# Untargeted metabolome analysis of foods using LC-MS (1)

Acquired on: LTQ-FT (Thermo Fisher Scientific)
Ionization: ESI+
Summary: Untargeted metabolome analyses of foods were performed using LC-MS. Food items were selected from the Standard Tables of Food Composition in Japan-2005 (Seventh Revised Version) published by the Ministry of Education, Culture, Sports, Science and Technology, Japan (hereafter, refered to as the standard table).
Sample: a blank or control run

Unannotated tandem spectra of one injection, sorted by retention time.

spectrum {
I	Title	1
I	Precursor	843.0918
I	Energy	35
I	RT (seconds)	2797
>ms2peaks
280.9566 / 686
563.8326 / 114
606.3940 / 391
667.0855 / 222
669.9747 / 233
740.6287 / 207
779.6353 / 344
797.1280 / 68
817.0035 / 1000
834.3665 / 324
}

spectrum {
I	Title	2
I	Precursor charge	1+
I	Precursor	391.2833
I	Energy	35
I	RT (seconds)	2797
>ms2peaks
148.9795 / 995
149.9732 / 524
166.8607 / 285
217.0405 / 169
278.8815 / 1000
279.8812 / 664
329.0006 / 242
346.7740 / 173
357.1465 / 222
373.8910 / 352
}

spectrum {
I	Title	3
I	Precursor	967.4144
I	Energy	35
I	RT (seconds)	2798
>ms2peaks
566.2894 / 146
803.8732 / 1000
895.3634 / 702
910.7968 / 174
920.7946 / 745
937.7700 / 479
948.7755 / 860
}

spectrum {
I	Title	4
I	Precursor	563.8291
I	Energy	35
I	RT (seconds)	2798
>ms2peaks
427.1501 / 180
455.9384 / 659
468.1379 / 410
482.3433 / 253
483.9182 / 205
488.5939 / 223
528.0641 / 410
537.2685 / 729
545.5080 / 1000
547.0008 / 235
}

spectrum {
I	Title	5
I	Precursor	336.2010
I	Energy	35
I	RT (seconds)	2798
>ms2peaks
115.0642 / 186
200.8718 / 378
250.9030 / 187
260.8555 / 616
287.0219 / 233
294.7933 / 257
300.9770 / 705
313.9990 / 254
318.2243 / 1000
318.9850 / 423
}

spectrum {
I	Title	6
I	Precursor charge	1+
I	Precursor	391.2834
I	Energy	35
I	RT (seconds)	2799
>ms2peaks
148.9467 / 1000
150.0922 / 325
166.9572 / 401
260.7481 / 191
261.7570 / 185
278.9844 / 494
279.8685 / 411
343.2138 / 127
374.0742 / 118
375.0478 / 166
}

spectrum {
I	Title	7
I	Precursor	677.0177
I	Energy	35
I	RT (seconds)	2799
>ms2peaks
216.1974 / 105
472.2271 / 234
565.2797 / 125
593.3340 / 711
639.0740 / 1000
654.2138 / 580
658.5323 / 800
}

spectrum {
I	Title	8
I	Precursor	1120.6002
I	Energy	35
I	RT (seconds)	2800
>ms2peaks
678.1922 / 594
789.8600 / 751
1049.7401 / 1000
1102.5569 / 758
}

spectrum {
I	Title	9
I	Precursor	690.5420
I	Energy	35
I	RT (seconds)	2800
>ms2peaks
283.0510 / 144
418.4147 / 374
506.1359 / 665
552.2626 / 895
557.1193 / 1000
627.8718 / 209
643.8964 / 286
647.4756 / 802
653.9648 / 594
670.1646 / 286
}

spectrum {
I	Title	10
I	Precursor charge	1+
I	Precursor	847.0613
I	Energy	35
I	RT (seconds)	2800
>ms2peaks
412.2769 / 1000
475.4431 / 681
708.1548 / 182
720.7963 / 482
819.9040 / 362
}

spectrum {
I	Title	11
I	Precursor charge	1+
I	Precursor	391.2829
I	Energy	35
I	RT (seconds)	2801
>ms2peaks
149.1301 / 186
149.9804 / 300
166.9946 / 728
250.7669 / 365
261.7575 / 373
279.0862 / 968
280.0312 / 1000
338.8640 / 177
348.1169 / 185
351.0779 / 170
}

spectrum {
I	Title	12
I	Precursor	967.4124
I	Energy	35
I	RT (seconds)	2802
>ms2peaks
903.3115 / 876
913.3552 / 100
923.2225 / 397
931.0513 / 1000
934.1433 / 277
949.7216 / 516
}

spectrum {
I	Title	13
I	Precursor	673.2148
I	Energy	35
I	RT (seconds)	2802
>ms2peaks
493.1440 / 297
577.1735 / 108
580.4537 / 419
600.8923 / 734
606.9142 / 900
609.2895 / 1000
627.9258 / 521
631.9057 / 422
645.5252 / 316
}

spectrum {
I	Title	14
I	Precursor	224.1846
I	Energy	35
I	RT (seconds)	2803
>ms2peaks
178.0620 / 78
182.8418 / 1000
193.0194 / 33
200.8021 / 98
206.1570 / 71
207.1250 / 426
}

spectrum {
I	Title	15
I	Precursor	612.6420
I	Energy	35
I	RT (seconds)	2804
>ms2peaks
268.0647 / 122
355.0391 / 386
377.1837 / 312
387.1785 / 175
476.2130 / 707
564.6938 / 659
576.1115 / 106
579.0942 / 268
581.2499 / 362
594.1705 / 1000
}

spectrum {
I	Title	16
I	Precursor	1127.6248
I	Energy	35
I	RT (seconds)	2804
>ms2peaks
417.6369 / 266
669.3698 / 482
768.3251 / 1000
1073.3423 / 181
}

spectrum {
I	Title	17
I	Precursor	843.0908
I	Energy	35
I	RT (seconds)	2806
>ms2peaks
455.3601 / 52
545.7195 / 37
754.4036 / 154
760.7853 / 132
806.9122 / 360
823.1815 / 121
824.6600 / 1000
825.2852 / 140
828.7053 / 42
}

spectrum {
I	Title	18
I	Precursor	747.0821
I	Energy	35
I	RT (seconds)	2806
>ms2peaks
335.0967 / 197
401.0245 / 583
428.4313 / 197
641.0373 / 517
668.9664 / 244
701.0384 / 180
708.8206 / 229
729.0541 / 196
730.7258 / 420
738.9395 / 1000
}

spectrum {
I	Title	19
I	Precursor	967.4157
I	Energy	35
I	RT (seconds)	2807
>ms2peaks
701.9857 / 1000
863.0374 / 368
883.5778 / 665
907.4125 / 112
913.0308 / 111
930.6816 / 228
967.4243 / 330
}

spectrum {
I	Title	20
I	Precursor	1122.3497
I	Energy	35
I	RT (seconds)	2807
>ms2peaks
768.0422 / 77
778.1315 / 99
790.1254 / 107
870.2269 / 76
878.2188 / 81
879.2043 / 67
890.2161 / 323
989.0054 / 105
990.0569 / 1000
991.0256 / 249
}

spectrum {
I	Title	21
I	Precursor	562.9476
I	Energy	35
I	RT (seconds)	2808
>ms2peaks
328.9760 / 155
505.2277 / 542
506.2644 / 1000
508.8940 / 444
516.9814 / 63
530.9522 / 146
536.6501 / 92
544.2224 / 158
545.2979 / 213
}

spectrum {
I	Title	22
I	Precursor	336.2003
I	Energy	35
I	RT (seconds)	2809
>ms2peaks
210.1560 / 265
251.2306 / 174
260.9893 / 256
290.1892 / 164
292.9553 / 262
294.7262 / 167
300.0008 / 205
301.1429 / 651
318.0506 / 547
318.8698 / 1000
}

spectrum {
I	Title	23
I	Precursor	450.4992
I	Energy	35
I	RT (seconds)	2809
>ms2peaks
231.8289 / 325
271.2335 / 254
351.3567 / 249
360.0901 / 233
390.8588 / 281
414.3044 / 290
415.3679 / 332
422.8670 / 407
433.4325 / 833
441.7325 / 1000
}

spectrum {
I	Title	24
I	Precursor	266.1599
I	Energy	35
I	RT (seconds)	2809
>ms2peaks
113.0656 / 77
228.9703 / 52
230.1912 / 258
230.9168 / 35
238.0706 / 81
248.8625 / 1000
250.9964 / 61
}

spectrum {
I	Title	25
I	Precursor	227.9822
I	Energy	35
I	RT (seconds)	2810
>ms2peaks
186.9175 / 1000
}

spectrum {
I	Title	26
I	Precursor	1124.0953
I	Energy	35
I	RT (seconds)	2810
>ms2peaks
494.6027 / 167
781.2570 / 762
783.8344 / 256
892.0596 / 329
994.2024 / 1000
}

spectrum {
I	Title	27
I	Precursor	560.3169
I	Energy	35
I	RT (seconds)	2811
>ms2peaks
288.1015 / 249
410.2608 / 109
486.0905 / 487
509.0687 / 734
524.0494 / 377
529.5764 / 202
541.8117 / 286
545.8738 / 110
547.8132 / 1000
552.0991 / 252
}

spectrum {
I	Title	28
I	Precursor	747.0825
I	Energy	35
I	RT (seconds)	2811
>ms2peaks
355.4391 / 176
616.1089 / 113
706.4140 / 81
724.6603 / 1000
729.1918 / 60
731.9893 / 817
}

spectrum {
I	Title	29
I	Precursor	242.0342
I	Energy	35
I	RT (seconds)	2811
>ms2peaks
183.1470 / 45
196.0819 / 62
200.1698 / 75
200.9167 / 1000
213.9505 / 90
224.2298 / 100
233.0173 / 82
}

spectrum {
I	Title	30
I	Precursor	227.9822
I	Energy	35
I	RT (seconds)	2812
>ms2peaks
186.8388 / 1000
}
